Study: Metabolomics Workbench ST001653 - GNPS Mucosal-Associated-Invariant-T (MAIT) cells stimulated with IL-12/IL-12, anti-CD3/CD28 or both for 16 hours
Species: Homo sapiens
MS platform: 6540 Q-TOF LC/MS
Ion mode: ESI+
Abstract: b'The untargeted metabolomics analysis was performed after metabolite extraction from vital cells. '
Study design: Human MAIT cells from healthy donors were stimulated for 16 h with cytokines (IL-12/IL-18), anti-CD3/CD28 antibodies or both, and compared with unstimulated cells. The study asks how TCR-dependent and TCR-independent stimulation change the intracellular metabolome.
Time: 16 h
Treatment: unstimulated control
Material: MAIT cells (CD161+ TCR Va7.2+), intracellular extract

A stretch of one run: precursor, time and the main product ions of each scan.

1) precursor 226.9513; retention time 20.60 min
<203.040, 78>
<142.157, 62>
<120.126, 15>
<120.079, 370>
<91.017, 22>
<90.978, 999>

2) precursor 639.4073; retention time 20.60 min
<639.408, 999>
<625.448, 74>
<572.354, 75>
<571.088, 95>
<535.336, 111>
<506.343, 102>
<437.316, 79>
<305.169, 123>
<284.265, 67>
<226.951, 78>

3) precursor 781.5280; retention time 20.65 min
<781.527, 999>
<761.943, 33>
<727.897, 48>
<723.549, 29>
<716.427, 32>
<637.385, 28>
<587.535, 30>
<523.320, 33>
<466.248, 36>
<90.976, 43>

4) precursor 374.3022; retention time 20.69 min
<374.301, 999>
<345.059, 8>
<343.221, 23>
<219.176, 29>
<147.909, 43>
<145.099, 17>
<124.088, 46>
<90.975, 59>
<89.056, 19>
<87.042, 24>

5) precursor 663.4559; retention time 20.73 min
<663.458, 999>
<608.394, 336>
<607.390, 735>
<552.331, 130>
<551.327, 305>
<495.261, 224>
<464.369, 79>
<312.893, 74>
<311.291, 86>
<133.083, 118>

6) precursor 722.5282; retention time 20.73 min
<720.471, 31>
<569.315, 27>
<362.270, 31>
<359.254, 40>
<323.141, 29>
<296.863, 31>
<107.084, 34>
<90.976, 49>
<61.074, 25>
<60.081, 999>

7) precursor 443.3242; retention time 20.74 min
<443.330, 999>
<409.259, 52>
<311.291, 47>
<220.933, 52>
<133.084, 57>
<126.090, 57>
<90.976, 189>
<89.059, 85>
<82.945, 58>
<71.083, 57>

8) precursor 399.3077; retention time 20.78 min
<399.307, 999>
<369.310, 26>
<311.298, 21>
<309.275, 24>
<226.219, 24>
<146.910, 30>
<134.015, 27>
<82.001, 69>
<80.945, 35>
<60.081, 78>

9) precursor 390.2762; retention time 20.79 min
<325.154, 280>
<290.245, 241>
<262.177, 370>
<259.163, 231>
<158.962, 243>
<149.023, 999>
<146.908, 218>
<126.053, 353>
<81.018, 312>
<71.085, 655>

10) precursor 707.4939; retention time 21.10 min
<707.494, 999>
<697.297, 57>
<690.390, 40>
<667.907, 35>
<664.458, 30>
<521.339, 26>
<486.134, 26>
<451.280, 27>
<288.923, 46>
<69.069, 44>

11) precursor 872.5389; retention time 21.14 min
<872.543, 270>
<806.559, 141>
<805.553, 462>
<804.550, 999>
<746.483, 57>
<745.483, 48>
<624.097, 45>
<622.484, 41>
<313.276, 43>
<86.094, 43>

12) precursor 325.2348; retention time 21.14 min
<325.237, 999>
<296.300, 298>
<175.145, 400>
<146.912, 522>
<135.093, 426>
<132.900, 257>
<91.054, 768>
<75.026, 401>
<69.071, 492>
<64.976, 604>

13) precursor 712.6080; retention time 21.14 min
<712.607, 656>
<554.478, 498>
<526.470, 245>
<454.385, 362>
<311.294, 999>
<217.128, 425>
<215.128, 509>
<131.094, 318>
<117.090, 375>
<71.073, 809>

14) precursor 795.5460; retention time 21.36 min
<795.544, 999>
<774.862, 19>
<637.430, 23>
<612.496, 20>
<523.468, 33>
<309.195, 32>
<248.114, 20>
<228.204, 22>
<185.079, 34>
<184.073, 181>

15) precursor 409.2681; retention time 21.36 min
<409.267, 657>
<344.199, 117>
<343.195, 999>
<283.258, 63>
<266.159, 80>
<163.078, 83>
<163.016, 102>
<90.977, 107>
<86.095, 142>
<71.083, 176>

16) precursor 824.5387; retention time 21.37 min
<824.538, 389>
<790.999, 33>
<759.560, 45>
<758.558, 203>
<757.551, 659>
<756.549, 999>
<736.599, 33>
<697.477, 104>
<573.480, 54>
<86.095, 47>

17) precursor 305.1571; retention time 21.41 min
<305.157, 999>
<291.271, 35>
<275.154, 15>
<248.169, 72>
<211.037, 12>
<184.850, 18>
<135.042, 77>
<100.075, 89>
<90.976, 48>
<82.943, 35>

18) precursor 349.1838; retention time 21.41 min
<349.182, 999>
<334.310, 147>
<309.203, 84>
<304.235, 59>
<277.204, 76>
<244.204, 168>
<167.000, 202>
<139.036, 175>
<90.974, 214>
<83.049, 154>

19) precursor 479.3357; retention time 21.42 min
<479.333, 999>
<441.301, 40>
<379.263, 35>
<347.166, 33>
<275.035, 41>
<227.236, 35>
<149.019, 34>
<133.086, 73>
<129.986, 48>
<89.061, 67>

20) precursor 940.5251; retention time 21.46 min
<940.527, 202>
<874.543, 132>
<872.541, 128>
<806.557, 143>
<805.555, 513>
<804.551, 999>
<746.478, 117>
<745.474, 166>
<226.951, 141>
<86.095, 150>

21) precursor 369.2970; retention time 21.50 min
<369.297, 999>
<268.263, 69>
<217.104, 90>
<207.069, 77>
<186.910, 81>
<181.016, 93>
<135.114, 52>
<118.085, 94>
<111.079, 51>
<97.099, 52>

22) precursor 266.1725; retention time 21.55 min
<210.117, 229>
<157.889, 999>
<156.930, 39>
<156.884, 855>
<113.937, 331>
<104.024, 155>
<99.115, 171>
<91.003, 45>
<90.978, 646>
<85.997, 330>

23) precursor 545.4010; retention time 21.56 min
<545.402, 999>
<513.322, 74>
<355.260, 75>
<255.059, 87>
<227.209, 65>
<210.183, 72>
<109.063, 88>
<86.094, 75>
<83.049, 83>
<83.009, 92>

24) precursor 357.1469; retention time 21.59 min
<357.146, 999>
<319.193, 92>
<313.196, 243>
<221.077, 500>
<207.099, 230>
<158.805, 86>
<140.997, 248>
<90.976, 446>
<84.079, 243>
<69.068, 130>

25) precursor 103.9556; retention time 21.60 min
<77.085, 71>
<77.037, 999>
<62.981, 254>
<60.017, 52>

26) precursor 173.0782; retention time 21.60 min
<147.087, 637>
<118.147, 80>
<84.081, 961>
<74.928, 999>
<62.926, 445>

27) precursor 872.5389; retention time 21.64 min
<872.537, 300>
<807.553, 30>
<806.560, 198>
<805.554, 704>
<804.551, 999>
<746.477, 23>
<745.477, 86>
<702.533, 23>
<621.488, 30>
<599.497, 36>

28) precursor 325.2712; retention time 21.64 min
<325.271, 999>
<300.024, 134>
<293.765, 91>
<233.166, 92>
<225.060, 77>
<187.224, 311>
<186.220, 160>
<185.064, 231>
<106.063, 85>
<86.095, 442>

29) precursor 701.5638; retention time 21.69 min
<701.565, 587>
<491.247, 47>
<432.889, 53>
<430.920, 57>
<226.950, 60>
<222.875, 47>
<210.118, 59>
<184.073, 999>
<141.089, 59>
<85.100, 72>

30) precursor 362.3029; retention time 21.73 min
<362.303, 459>
<281.050, 105>
<278.175, 93>
<263.204, 76>
<262.217, 204>
<203.051, 100>
<133.086, 105>
<97.100, 77>
<90.976, 999>
<80.946, 79>

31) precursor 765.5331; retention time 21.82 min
<765.532, 999>
<611.380, 25>
<596.370, 23>
<552.349, 33>
<550.339, 19>
<467.367, 21>
<337.272, 41>
<283.256, 20>
<111.005, 38>
<89.060, 34>

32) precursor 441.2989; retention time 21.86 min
<441.298, 999>
<435.829, 48>
<411.229, 46>
<315.157, 116>
<267.175, 43>
<243.156, 44>
<242.246, 74>
<188.127, 67>
<109.099, 56>
<108.081, 40>

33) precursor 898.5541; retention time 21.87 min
<898.552, 253>
<833.593, 64>
<832.575, 221>
<831.565, 523>
<830.566, 999>
<797.886, 43>
<772.493, 71>
<771.484, 130>
<647.494, 51>
<146.979, 42>

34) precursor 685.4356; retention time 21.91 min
<685.434, 999>
<647.322, 25>
<550.054, 25>
<471.130, 43>
<467.366, 22>
<409.326, 38>
<355.063, 31>
<218.919, 33>
<173.129, 50>
<71.087, 80>

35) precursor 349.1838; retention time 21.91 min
<349.183, 999>
<337.175, 121>
<320.166, 94>
<309.087, 26>
<294.790, 29>
<271.895, 33>
<252.157, 89>
<209.091, 75>
<107.083, 119>
<71.084, 47>

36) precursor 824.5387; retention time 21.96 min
<824.539, 481>
<772.486, 82>
<767.457, 194>
<758.548, 166>
<757.554, 690>
<756.548, 999>
<651.381, 93>
<556.319, 113>
<473.335, 83>
<129.985, 91>

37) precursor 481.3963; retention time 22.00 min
<481.401, 999>
<442.297, 70>
<441.296, 251>
<260.972, 66>
<211.129, 114>
<183.073, 82>
<171.098, 67>
<133.085, 184>
<112.088, 82>
<93.031, 137>

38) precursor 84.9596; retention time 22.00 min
<76.664, 303>
<71.002, 999>

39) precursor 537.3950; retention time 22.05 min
<537.393, 999>
<335.071, 54>
<332.946, 49>
<307.150, 92>
<283.263, 81>
<224.124, 77>
<153.050, 81>
<117.088, 71>
<106.952, 134>
<81.069, 130>

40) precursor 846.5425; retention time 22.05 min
<846.541, 659>
<788.466, 114>
<787.464, 194>
<781.553, 448>
<780.550, 999>
<721.477, 106>
<703.544, 95>
<258.812, 92>
<224.171, 92>
<86.095, 124>

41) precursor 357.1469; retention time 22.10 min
<357.147, 999>
<303.154, 114>
<243.075, 79>
<220.933, 316>
<177.017, 84>
<172.044, 51>
<145.100, 96>
<91.056, 41>
<90.976, 325>
<87.080, 179>

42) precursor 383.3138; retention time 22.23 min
<383.312, 999>
<367.332, 48>
<255.188, 93>
<231.017, 104>
<160.128, 64>
<150.100, 113>
<131.082, 52>
<124.939, 50>
<81.069, 85>
<60.080, 98>

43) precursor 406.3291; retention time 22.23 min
<406.330, 836>
<361.324, 354>
<360.323, 999>
<263.159, 341>
<250.178, 531>
<243.089, 434>
<187.144, 408>
<170.993, 300>
<90.976, 422>
<81.016, 373>

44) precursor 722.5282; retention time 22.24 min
<657.008, 39>
<614.343, 44>
<579.409, 37>
<400.325, 49>
<361.270, 43>
<264.169, 42>
<252.870, 39>
<236.129, 39>
<61.084, 37>
<60.081, 999>

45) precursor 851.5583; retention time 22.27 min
<851.551, 323>
<785.569, 47>
<785.476, 80>
<784.570, 192>
<783.570, 999>
<700.714, 54>
<377.186, 47>
<146.979, 55>
<124.939, 52>
<117.090, 56>

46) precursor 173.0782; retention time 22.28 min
<146.114, 55>
<146.083, 696>
<144.020, 58>
<133.117, 67>
<133.074, 999>
<83.095, 48>
<83.049, 660>
<77.963, 44>
<70.065, 487>

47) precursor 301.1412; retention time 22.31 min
<294.022, 279>
<229.957, 172>
<167.142, 658>
<166.093, 768>
<146.909, 890>
<132.090, 422>
<89.057, 778>
<84.958, 999>
<80.948, 817>
<78.930, 169>

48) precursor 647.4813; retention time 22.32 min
<647.472, 999>
<629.449, 66>
<560.438, 49>
<479.319, 51>
<475.374, 46>
<407.308, 51>
<294.918, 66>
<290.921, 49>
<238.901, 53>
<220.934, 47>

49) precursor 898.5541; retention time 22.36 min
<898.553, 286>
<832.576, 129>
<831.569, 455>
<831.516, 40>
<830.564, 999>
<771.489, 72>
<647.500, 43>
<383.258, 47>
<308.192, 46>
<86.094, 32>

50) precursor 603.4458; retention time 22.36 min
<603.444, 999>
<573.425, 33>
<432.268, 22>
<419.891, 27>
<400.184, 21>
<398.889, 22>
<322.197, 21>
<188.102, 22>
<135.112, 24>
<131.876, 22>

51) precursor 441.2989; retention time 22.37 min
<439.235, 210>
<333.193, 293>
<323.222, 219>
<315.155, 133>
<296.109, 226>
<176.921, 181>
<158.960, 332>
<90.977, 999>
<89.058, 123>
<81.069, 439>

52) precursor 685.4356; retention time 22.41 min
<685.434, 999>
<670.517, 33>
<669.518, 34>
<619.303, 35>
<524.469, 29>
<288.921, 37>
<161.116, 40>
<133.085, 61>
<89.060, 65>
<73.045, 37>

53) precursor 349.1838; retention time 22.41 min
<349.183, 999>
<331.225, 16>
<293.162, 46>
<277.141, 79>
<268.262, 54>
<217.791, 27>
<189.018, 18>
<153.153, 17>
<124.119, 73>
<89.056, 102>

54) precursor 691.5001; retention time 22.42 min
<691.500, 999>
<677.180, 68>
<660.388, 30>
<575.453, 51>
<493.347, 43>
<420.884, 77>
<413.262, 39>
<387.232, 40>
<216.150, 30>
<109.063, 59>

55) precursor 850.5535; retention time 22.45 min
<850.553, 422>
<785.584, 33>
<784.572, 159>
<783.570, 629>
<782.565, 999>
<724.496, 35>
<723.489, 73>
<599.500, 45>
<199.148, 36>
<146.979, 52>

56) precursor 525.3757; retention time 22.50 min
<525.376, 999>
<453.783, 50>
<353.230, 81>
<311.123, 56>
<288.916, 53>
<241.139, 50>
<219.174, 52>
<214.897, 77>
<135.039, 45>
<90.976, 110>

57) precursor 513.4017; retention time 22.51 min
<496.384, 617>
<453.787, 455>
<425.329, 458>
<414.295, 582>
<377.242, 521>
<355.284, 466>
<216.891, 440>
<208.142, 458>
<177.125, 999>
<108.949, 505>

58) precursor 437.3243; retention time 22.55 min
<437.324, 999>
<407.182, 68>
<371.169, 313>
<281.113, 98>
<242.208, 79>
<135.116, 129>
<95.033, 88>
<82.942, 94>
<67.053, 75>
<67.015, 170>

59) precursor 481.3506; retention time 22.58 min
<481.349, 999>
<416.150, 42>
<416.119, 43>
<395.285, 41>
<381.261, 42>
<365.281, 95>
<343.264, 55>
<288.920, 67>
<279.893, 43>
<214.918, 71>

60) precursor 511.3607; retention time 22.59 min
<511.356, 999>
<479.357, 191>
<443.305, 253>
<279.192, 177>
<248.171, 259>
<226.953, 190>
<129.988, 238>
<115.037, 164>
<95.084, 367>
<89.059, 260>

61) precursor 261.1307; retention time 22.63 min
<261.131, 999>
<236.170, 13>
<204.095, 13>
<203.063, 66>
<200.200, 62>
<118.841, 25>
<82.074, 65>
<67.055, 83>

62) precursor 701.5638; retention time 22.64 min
<701.567, 999>
<687.528, 201>
<667.075, 86>
<634.708, 80>
<628.783, 205>
<603.419, 66>
<430.908, 75>
<430.838, 81>
<354.232, 125>
<184.075, 102>

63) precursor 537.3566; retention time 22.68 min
<493.934, 591>
<397.227, 383>
<334.911, 896>
<333.024, 501>
<323.906, 443>
<313.198, 392>
<157.046, 434>
<133.084, 461>
<125.132, 437>
<97.064, 999>

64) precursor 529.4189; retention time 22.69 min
<529.423, 999>
<414.268, 93>
<405.905, 114>
<393.883, 97>
<367.172, 155>
<255.234, 118>
<151.003, 129>
<149.054, 95>
<80.947, 237>
<71.084, 166>

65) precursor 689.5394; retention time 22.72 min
<670.362, 749>
<660.413, 423>
<574.473, 728>
<558.734, 286>
<433.332, 304>
<418.878, 381>
<349.940, 540>
<295.145, 410>
<184.071, 962>
<89.058, 999>

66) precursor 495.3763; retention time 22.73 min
<495.375, 999>
<463.347, 444>
<454.786, 458>
<453.779, 397>
<429.327, 419>
<424.741, 325>
<302.885, 295>
<226.950, 423>
<221.193, 413>
<177.112, 589>

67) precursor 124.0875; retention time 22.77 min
<111.998, 59>
<98.960, 48>
<85.031, 49>
<85.000, 21>
<84.959, 999>
<83.096, 12>
<83.069, 162>

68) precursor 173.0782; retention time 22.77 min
<146.083, 962>
<114.148, 36>
<114.091, 999>
<90.004, 49>
<70.063, 746>
<62.951, 56>
<62.928, 392>

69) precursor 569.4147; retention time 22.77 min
<500.909, 822>
<456.789, 484>
<366.874, 559>
<311.151, 467>
<311.123, 509>
<306.880, 638>
<285.175, 462>
<283.260, 999>
<133.085, 701>
<82.943, 819>

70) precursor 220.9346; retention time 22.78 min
<180.102, 217>
<170.791, 49>
<123.143, 36>
<123.082, 644>
<94.025, 40>
<94.002, 87>
<93.976, 719>
<91.004, 62>
<90.976, 999>

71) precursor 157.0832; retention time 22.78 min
<117.024, 39>
<116.973, 999>
<86.099, 60>
<86.087, 149>

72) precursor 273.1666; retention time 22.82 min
<273.168, 849>
<265.143, 102>
<239.143, 313>
<229.109, 209>
<167.017, 306>
<160.884, 999>
<102.957, 141>
<99.079, 388>
<84.958, 623>
<80.948, 527>

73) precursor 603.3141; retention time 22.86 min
<603.314, 999>
<524.106, 43>
<475.471, 33>
<462.838, 46>
<457.948, 31>
<419.794, 37>
<317.208, 35>
<289.070, 60>
<280.891, 59>
<90.977, 47>

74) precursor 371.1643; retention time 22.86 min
<328.932, 216>
<326.950, 136>
<284.873, 766>
<282.843, 999>
<253.011, 550>
<239.255, 161>
<203.912, 551>
<188.921, 240>
<112.954, 865>
<93.069, 480>

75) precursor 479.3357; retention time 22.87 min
<479.335, 999>
<379.259, 186>
<373.310, 225>
<341.264, 178>
<337.833, 207>
<326.824, 197>
<291.156, 343>
<129.989, 350>
<82.943, 203>
<67.056, 507>

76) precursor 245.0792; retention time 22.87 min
<228.230, 195>
<176.942, 422>
<172.931, 618>
<165.098, 353>
<160.896, 139>
<159.806, 88>
<102.894, 249>
<102.091, 287>
<84.958, 999>
<60.052, 683>

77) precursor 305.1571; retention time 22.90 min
<305.158, 999>
<302.958, 12>
<281.346, 72>
<256.885, 16>
<236.082, 15>
<187.125, 41>
<176.887, 18>
<175.148, 14>
<90.977, 126>
<80.947, 30>

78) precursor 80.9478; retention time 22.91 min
<66.179, 210>
<66.028, 198>
<65.992, 999>
<65.963, 666>
<63.541, 694>
<63.294, 391>

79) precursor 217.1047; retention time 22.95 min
<217.105, 999>
<178.956, 436>
<174.946, 204>
<150.959, 625>
<143.072, 351>
<114.972, 588>
<113.869, 193>
<84.958, 712>
<84.895, 393>
<80.948, 308>

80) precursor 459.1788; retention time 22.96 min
<459.177, 999>
<445.234, 150>
<418.882, 142>
<295.263, 153>
<276.884, 76>
<268.893, 153>
<262.967, 64>
<186.913, 94>
<99.041, 116>
<80.947, 448>

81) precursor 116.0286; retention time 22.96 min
<84.958, 321>
<76.995, 101>
<74.084, 88>
<70.104, 24>
<70.079, 100>
<70.063, 570>
<63.023, 597>
<62.982, 999>

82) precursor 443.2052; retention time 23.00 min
<443.205, 999>
<397.739, 158>
<392.732, 196>
<368.813, 172>
<275.809, 254>
<245.018, 131>
<242.787, 96>
<236.891, 139>
<202.961, 205>
<142.939, 198>

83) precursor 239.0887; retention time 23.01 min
<227.869, 297>
<201.030, 177>
<198.920, 503>
<167.919, 363>
<84.999, 77>
<84.959, 999>

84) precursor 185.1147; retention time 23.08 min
<127.977, 306>
<108.945, 323>
<101.964, 535>
<100.970, 282>
<100.956, 668>
<99.970, 226>
<98.960, 752>
<96.961, 999>
<72.938, 614>
<72.080, 357>

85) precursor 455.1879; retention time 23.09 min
<455.187, 999>
<448.378, 333>
<375.202, 370>
<365.709, 430>
<343.753, 307>
<285.829, 291>
<280.942, 393>
<263.854, 602>
<148.061, 320>
<107.968, 362>

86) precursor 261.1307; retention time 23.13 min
<261.131, 999>
<251.876, 276>
<215.791, 492>
<201.859, 246>
<184.885, 191>
<172.859, 199>
<157.894, 173>
<116.879, 247>
<97.929, 191>
<90.977, 325>

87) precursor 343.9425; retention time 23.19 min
<302.783, 205>
<295.320, 338>
<258.824, 160>
<204.830, 255>
<195.879, 190>
<149.068, 332>
<136.062, 999>
<93.972, 233>
<84.959, 456>
<64.976, 157>

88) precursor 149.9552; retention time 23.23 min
<134.096, 956>
<109.970, 450>
<100.931, 341>
<88.013, 429>
<72.936, 510>
<71.929, 843>
<70.980, 805>
<68.980, 602>
<67.934, 800>
<66.019, 999>

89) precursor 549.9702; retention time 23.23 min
<531.968, 674>
<506.755, 560>
<483.191, 459>
<465.834, 621>
<447.523, 446>
<416.780, 582>
<378.891, 815>
<153.059, 759>
<136.061, 999>
<84.960, 582>

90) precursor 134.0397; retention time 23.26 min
<121.086, 718>
<119.035, 476>
<118.920, 389>
<93.067, 604>
<92.898, 846>
<80.993, 485>
<78.002, 389>
<75.003, 999>
<64.927, 386>
<60.986, 392>

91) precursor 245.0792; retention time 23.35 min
<229.867, 364>
<206.941, 841>
<190.157, 367>
<175.977, 120>
<172.935, 583>
<149.192, 127>
<137.961, 999>
<135.049, 456>
<109.993, 204>
<94.063, 433>

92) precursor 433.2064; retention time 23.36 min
<425.439, 751>
<403.053, 160>
<358.820, 191>
<341.967, 553>
<325.753, 190>
<323.736, 999>
<316.272, 198>
<314.794, 218>
<302.796, 522>
<148.060, 486>

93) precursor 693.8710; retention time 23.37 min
<674.246, 474>
<662.844, 188>
<661.843, 180>
<622.469, 231>
<597.167, 641>
<585.150, 423>
<575.564, 410>
<566.994, 999>
<516.795, 286>
<191.075, 237>

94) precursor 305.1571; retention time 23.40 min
<302.668, 140>
<286.783, 607>
<204.831, 406>
<201.859, 999>
<201.825, 188>
<188.916, 260>
<187.883, 842>
<163.005, 390>
<136.060, 612>
<108.041, 521>

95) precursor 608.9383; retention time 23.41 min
<597.944, 317>
<581.581, 999>
<580.699, 328>
<496.146, 800>
<435.703, 641>
<137.064, 867>
<136.060, 254>
<128.113, 434>
<94.931, 365>
<84.961, 468>

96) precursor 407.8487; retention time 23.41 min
<353.800, 372>
<350.815, 890>
<317.788, 476>
<313.261, 786>
<312.835, 291>
<312.287, 999>
<248.293, 205>
<232.870, 293>
<136.062, 275>
<119.034, 889>

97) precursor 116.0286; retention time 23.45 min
<112.887, 108>
<102.946, 739>
<73.018, 106>
<72.986, 999>
<72.937, 887>
<71.929, 186>
<70.939, 787>
<70.065, 302>
<62.981, 506>
<60.989, 639>

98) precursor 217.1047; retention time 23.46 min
<173.081, 398>
<142.919, 148>
<137.028, 104>
<136.929, 768>
<129.095, 123>
<128.868, 243>
<127.071, 303>
<113.905, 999>
<112.953, 346>
<86.098, 500>

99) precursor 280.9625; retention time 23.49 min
<235.824, 177>
<224.901, 146>
<180.836, 190>
<177.062, 224>
<174.877, 220>
<162.191, 155>
<149.071, 263>
<136.062, 999>
<90.975, 241>
<84.961, 212>

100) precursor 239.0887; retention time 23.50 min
<239.090, 345>
<193.855, 571>
<168.893, 758>
<136.125, 281>
<132.963, 118>
<97.931, 531>
<92.966, 566>
<84.959, 810>
<72.937, 999>
<71.928, 844>
